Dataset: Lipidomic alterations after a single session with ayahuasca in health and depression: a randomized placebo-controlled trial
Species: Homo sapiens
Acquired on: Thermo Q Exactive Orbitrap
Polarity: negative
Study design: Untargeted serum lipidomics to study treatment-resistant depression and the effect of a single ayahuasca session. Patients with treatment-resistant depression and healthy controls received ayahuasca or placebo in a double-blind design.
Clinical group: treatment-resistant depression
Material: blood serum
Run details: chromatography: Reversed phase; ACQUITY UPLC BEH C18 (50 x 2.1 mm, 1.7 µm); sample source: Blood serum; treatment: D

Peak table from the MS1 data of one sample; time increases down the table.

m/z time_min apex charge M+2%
285.2072 2.08 6.6e4 - -
257.0520 2.08 6.1e4 - -
301.1657 2.10 5.7e4 - -
290.8834 2.12 7.5e4 - -
123.0564 2.12 6.0e4 - -
313.1295 2.12 5.7e4 - -
445.2442 2.13 6.4e4 - -
251.1482 2.13 6.3e4 - -
276.9684 2.13 6.1e4 - -
259.1552 2.13 6.0e4 - -
475.8539 2.14 8.2e4 - -
467.2861 2.14 7.7e4 - -
392.8509 2.14 6.2e4 - -
223.0285 2.14 6.0e4 - -
616.8233 2.17 8.1e4 - -
167.0713 2.17 6.6e4 - -
287.0444 2.17 5.8e4 - -
327.0005 2.18 6.6e4 - -
141.0072 2.19 7.2e4 - -
253.1444 2.19 6.7e4 - -
298.2467 2.19 6.1e4 - -
218.9633 2.20 1.1e5 - -
271.2280 2.22 7.2e4 - -
243.1601 2.22 7.1e4 - -
172.9653 2.23 9.0e4 - -
117.0194 2.23 8.6e4 - -
339.2902 2.23 6.9e4 - -
516.8098 2.24 6.4e4 - -
574.8029 2.24 5.7e4 - -
172.9501 2.25 9.8e4 - -
175.9542 2.25 6.7e4 - -
294.9426 2.27 7.9e4 - -
357.9745 2.27 6.7e4 - -
111.0200 2.27 6.6e4 - -
183.0330 2.27 6.3e4 - -
146.9194 2.27 5.6e4 - -
394.9024 2.28 6.2e4 - -
136.9359 2.29 7.7e4 - -
146.9737 2.29 5.8e4 - -
213.1133 2.30 6.8e4 - -
381.0326 2.30 6.3e4 - -
301.1292 2.31 7.6e4 - -
375.1660 2.31 6.5e4 - -
350.8500 2.33 7.1e4 - -
154.9951 2.33 5.8e4 - -
128.0047 2.34 6.3e4 - -
122.0248 2.34 5.7e4 - -
172.9655 2.35 8.8e4 - -
146.9180 2.35 6.9e4 - -
371.1701 2.35 6.5e4 - -
432.8326 2.36 6.3e4 - -
257.2396 2.36 5.6e4 - -
231.0873 2.38 8.2e4 - -
255.1239 2.38 6.1e4 - -
137.0608 2.38 6.0e4 - -
374.9487 2.38 5.9e4 - -
389.0765 2.38 5.7e4 - -
239.0956 2.38 5.6e4 - -
125.9002 2.40 9.4e4 - -
431.2284 2.40 6.6e4 - -
147.9701 2.40 6.0e4 - -
214.1893 2.40 5.6e4 - -
259.1187 2.41 7.7e4 - -
301.0776 2.41 7.3e4 - -
415.2337 2.41 6.1e4 - -
550.7690 2.41 5.7e4 - -
193.0869 2.41 5.6e4 - -
471.8821 2.43 5.6e4 - -
456.8434 2.44 5.9e4 - -
253.2173 2.45 2.6e5 1 -
357.1917 2.46 6.8e4 - -
155.0079 2.46 5.6e4 - -
534.8204 2.47 1.1e5 - -
141.0118 2.49 2.5e5 - -
141.0629 2.49 1.2e5 - -
140.9731 2.50 1.3e5 - -
274.8794 2.50 8.1e4 - -
165.0192 2.50 7.1e4 - -
141.0261 2.52 7.5e4 - -
214.9685 2.54 7.1e4 - -
136.0166 2.54 7.0e4 - -
475.8535 2.54 6.7e4 - -
131.0350 2.54 6.1e4 - -
172.9516 2.54 6.1e4 - -
225.1495 2.54 5.9e4 - -
147.0145 2.54 5.8e4 - -
467.3122 2.55 1.7e5 - -
116.0798 2.55 6.6e4 - -
493.3385 2.55 6.3e4 - -
202.0262 2.56 6.4e4 - -
169.1234 2.57 7.7e4 - -
154.9951 2.59 5.8e4 - -
452.8727 2.60 8.3e4 - -
155.0082 2.60 7.0e4 - -
139.0766 2.60 6.1e4 - -
259.1551 2.60 5.7e4 - -
139.0401 2.60 5.7e4 - -
293.9454 2.62 1.0e5 - -
573.8047 2.62 7.9e4 - -
628.7459 2.62 6.7e4 - -
